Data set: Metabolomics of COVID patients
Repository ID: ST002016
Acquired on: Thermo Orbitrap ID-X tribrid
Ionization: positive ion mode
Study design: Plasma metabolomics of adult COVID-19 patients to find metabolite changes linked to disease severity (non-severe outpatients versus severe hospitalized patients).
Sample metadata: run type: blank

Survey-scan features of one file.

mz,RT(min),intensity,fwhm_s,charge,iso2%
134.997,14.51,3.2e6,6,-,-
101.009,14.51,2.1e6,2,-,-
118.944,14.51,1.2e6,3,-,-
109.024,14.51,1.1e6,2,-,-
172.979,14.51,6.1e5,4,-,-
144.992,14.51,5.9e5,9,-,-
96.963,14.51,5.8e5,5,-,-
98.960,14.51,2.9e5,5,-,-
100.959,14.51,2.6e5,3,-,-
268.849,14.51,1.5e5,8,-,-
141.014,14.52,2.5e6,2,-,-
173.962,14.52,7.7e5,30,-,-
256.895,14.52,3.0e5,4,-,-
158.963,14.52,2.8e5,5,-,-
176.974,14.52,2.7e5,5,-,-
290.926,14.52,1.9e5,16,-,-
104.948,14.52,1.8e6,10,-,-
238.946,14.52,3.4e5,5,-,-
113.977,14.52,3.3e5,8,-,-
238.982,14.53,7.7e5,4,-,-
262.949,14.53,1.7e5,4,-,-
168.923,14.53,1.5e5,3,-,-
180.902,14.54,3.2e6,6,-,-
194.936,14.54,2.8e6,5,1,-
206.956,14.54,1.4e6,4,-,-
224.966,14.54,1.2e6,5,-,-
178.902,14.54,8.8e5,6,-,-
212.946,14.54,8.0e5,5,-,-
292.879,14.54,6.0e5,4,-,-
252.961,14.54,3.8e5,4,-,-
244.973,14.54,2.5e5,5,-,-
212.983,14.54,2.1e5,5,-,-
258.950,14.54,1.5e5,5,-,-
226.962,14.54,3.4e6,5,1,-
179.903,14.54,2.5e6,7,-,-
104.964,14.54,2.3e6,5,-,-
192.940,14.54,1.2e6,5,-,-
220.935,14.54,1.1e6,5,-,-
198.967,14.54,2.9e5,6,-,-
210.951,14.54,2.5e5,6,-,-
282.828,14.54,2.1e5,6,-,-
318.877,14.54,1.9e5,19,-,-
228.908,14.54,1.8e5,3,-,-
246.930,14.54,1.6e5,4,-,-
116.948,14.55,2.4e6,4,-,-
135.023,14.55,1.5e6,2,-,-
121.044,14.55,1.3e6,2,-,-
115.015,14.55,1.1e6,6,-,-
214.929,14.55,9.1e5,6,-,-
88.953,14.55,7.6e5,7,-,-
117.971,14.55,6.1e5,2,-,-
97.004,14.55,4.8e5,6,-,-
256.955,14.55,3.2e5,4,-,-
200.963,14.55,2.6e5,4,-,-
304.899,14.55,2.2e5,4,-,-
242.935,14.55,2.1e5,6,-,-
278.900,14.55,1.7e5,3,-,-
270.918,14.55,1.5e5,5,-,-
130.980,14.55,1.5e5,7,-,-
79.014,14.55,1.5e5,6,-,-
290.883,14.55,1.4e5,4,-,-
88.969,14.56,3.1e6,2,-,-
113.019,14.56,2.9e6,3,-,-
149.003,14.56,2.8e6,2,-,-
159.982,14.56,2.5e6,10,1,-
107.029,14.56,1.9e6,2,-,-
94.955,14.56,4.1e5,2,-,-
244.935,14.56,4.0e5,4,-,-
160.982,14.56,2.6e5,6,-,-
192.009,14.56,2.6e5,8,-,-
317.115,14.56,2.2e5,5,-,-
160.990,14.56,1.4e5,9,-,-
121.008,14.56,2.2e6,3,-,-
127.956,14.56,1.2e6,11,-,-
128.038,14.56,6.4e5,7,-,-
239.006,14.56,4.0e5,5,-,-
240.939,14.56,2.1e5,5,-,-
232.979,14.56,2.1e5,4,-,-
242.939,14.56,2.0e5,5,-,-
254.954,14.56,2.0e5,6,-,-
237.011,14.56,1.8e5,4,-,-
150.998,14.56,1.7e5,10,-,-
147.041,14.56,1.4e5,4,-,-
95.009,14.57,3.0e6,8,-,-
219.000,14.57,1.6e6,5,-,-
119.987,14.57,9.8e5,2,-,-
153.070,14.57,9.5e5,5,-,-
212.973,14.57,6.0e5,5,-,-
198.994,14.57,4.7e5,5,-,-
201.017,14.57,4.6e5,7,-,-
231.020,14.57,2.8e5,4,-,-
135.957,14.57,2.8e5,7,-,-
225.027,14.57,2.5e5,6,-,-
217.005,14.57,2.3e5,5,-,-
206.980,14.57,2.2e5,4,-,-
224.993,14.57,2.0e5,2,-,-
210.978,14.57,1.5e5,3,-,-
211.011,14.57,1.4e5,4,-,-
187.001,14.58,6.7e5,8,-,-
205.021,14.58,2.8e5,5,-,-
204.985,14.58,1.6e5,6,-,-
113.019,14.58,3.1e6,6,-,-
107.029,14.58,2.3e6,2,-,-
153.034,14.58,6.7e5,6,-,-
156.033,14.58,3.7e5,6,-,-
227.947,14.58,3.5e5,7,-,-
84.962,14.58,2.9e5,2,-,-
233.043,14.58,2.1e5,6,-,-
145.967,14.58,1.9e5,10,-,-
129.039,14.58,1.8e5,6,-,-
149.003,14.59,2.7e6,2,1,3
219.028,14.59,4.7e5,8,-,-
143.999,14.60,2.5e5,7,-,-
239.883,14.60,1.5e5,5,-,-
94.956,14.60,1.9e6,6,-,-
112.966,14.60,6.8e5,8,-,-
239.967,14.60,5.8e5,7,-,-
139.953,14.60,5.1e5,6,-,-
205.012,14.60,4.5e5,8,-,-
237.885,14.60,3.5e5,5,-,-
128.964,14.60,3.3e5,15,-,-
141.951,14.60,2.0e5,8,-,-
245.958,14.60,1.8e5,6,-,-
107.029,14.61,2.1e6,2,-,-
117.971,14.61,1.8e6,4,1,-
119.987,14.61,1.5e6,2,-,-
253.947,14.61,1.2e6,8,-,-
93.013,14.61,1.0e6,5,-,-
261.949,14.61,2.0e5,4,-,-
149.961,14.62,2.6e6,3,-,-
116.984,14.62,1.5e6,5,-,-
114.964,14.62,3.1e5,7,-,-
146.974,14.62,2.4e5,12,-,-
240.886,14.62,2.2e5,4,-,-
259.974,14.62,1.8e5,7,-,-
96.954,14.62,9.1e5,6,-,-
128.980,14.62,3.9e5,6,-,-
168.008,14.62,3.6e5,10,-,-
210.927,14.62,2.3e5,4,-,-
265.902,14.62,2.0e5,8,-,-
148.002,14.62,1.5e5,12,-,-
124.930,14.62,1.4e5,20,-,-
149.997,14.63,2.8e6,5,1,-
227.975,14.63,3.9e5,12,-,-
116.964,14.63,3.4e5,12,-,-
157.978,14.63,2.4e5,11,-,-
151.005,14.63,2.2e5,12,-,-
122.962,14.63,2.0e5,6,-,-
251.951,14.63,1.5e5,9,-,-
243.918,14.64,1.5e5,6,-,-
163.973,14.64,3.2e5,3,-,-
384.853,14.64,1.8e5,5,-,-
136.990,14.65,1.5e6,14,-,-
103.956,14.65,1.4e6,6,-,-
196.003,14.65,3.4e5,12,-,-
86.973,14.65,3.3e5,12,-,-
263.902,14.65,2.5e5,11,-,-
292.925,14.65,2.1e5,10,-,-
208.859,14.65,1.6e5,6,-,-
115.976,14.65,1.5e5,10,-,-
177.993,14.66,1.8e5,18,-,-
117.971,14.67,2.4e6,14,-,-
86.953,14.68,2.6e6,10,-,-
294.920,14.68,1.5e6,12,1,-
119.987,14.70,1.4e6,3,-,-
87.961,14.70,3.4e5,12,-,-
161.982,14.70,2.8e6,8,-,-
162.991,14.70,2.0e5,2,-,-
133.966,14.71,3.2e6,14,-,-
159.013,14.72,1.4e6,6,-,-
103.956,14.72,1.4e6,4,-,-
239.931,14.72,1.5e5,14,-,-
70.981,14.73,6.6e5,2,-,-
162.992,14.73,2.0e5,4,-,-
161.982,14.74,2.7e6,2,-,-
86.953,14.74,2.1e6,2,-,-
129.030,14.74,1.9e6,4,-,-
141.003,14.74,6.2e5,8,-,-
163.973,14.74,3.9e5,7,-,-
103.956,14.76,1.5e6,4,-,-
106.964,14.76,6.4e5,5,-,-
163.973,14.76,3.7e5,8,-,-
165.975,14.76,1.5e5,15,-,-
88.969,14.77,3.1e6,1,-,-
89.961,14.77,3.1e5,2,-,-
90.948,14.78,1.6e6,3,-,-
88.969,14.79,3.0e6,2,-,-
74.953,14.79,3.5e5,18,-,-
103.956,14.79,1.5e6,4,1,-
122.930,14.79,2.0e5,20,-,-
141.003,14.80,8.5e5,5,-,-
119.086,14.81,6.4e5,10,-,-
298.871,14.81,2.5e5,17,-,-
105.971,14.82,4.1e5,16,-,-
103.956,14.83,1.4e6,2,-,-
79.021,14.83,4.2e5,11,-,-
90.948,14.84,1.9e6,5,-,-
118.943,14.84,1.4e6,8,-,-
113.019,14.84,7.9e5,6,-,-
172.992,14.84,1.9e5,6,-,-
146.997,14.84,1.6e5,5,-,-
153.948,14.85,3.0e5,19,-,-
116.948,14.85,2.0e5,2,-,-
72.937,14.86,1.3e6,11,-,-
134.997,14.86,2.3e5,3,-,-
123.003,14.87,1.2e6,3,-,-
106.964,14.87,4.6e5,2,-,-
79.021,14.87,5.4e5,2,-,-
148.976,14.87,1.6e5,4,-,-
120.979,14.87,1.4e5,5,-,-
88.969,14.89,1.6e6,4,-,-
205.086,14.89,1.7e5,27,-,-
79.021,14.90,4.7e5,2,-,-
141.003,14.91,8.6e5,4,-,-
148.976,14.91,1.8e5,2,-,-
177.956,14.93,1.3e6,7,-,-
119.086,14.95,9.0e5,8,-,-
88.076,14.95,3.8e5,21,-,-
146.997,14.95,1.7e5,6,-,-
141.003,14.96,9.0e5,3,-,-
90.948,14.97,2.4e6,4,-,-
79.021,14.97,5.7e5,2,-,-
72.937,14.98,1.5e6,2,-,-
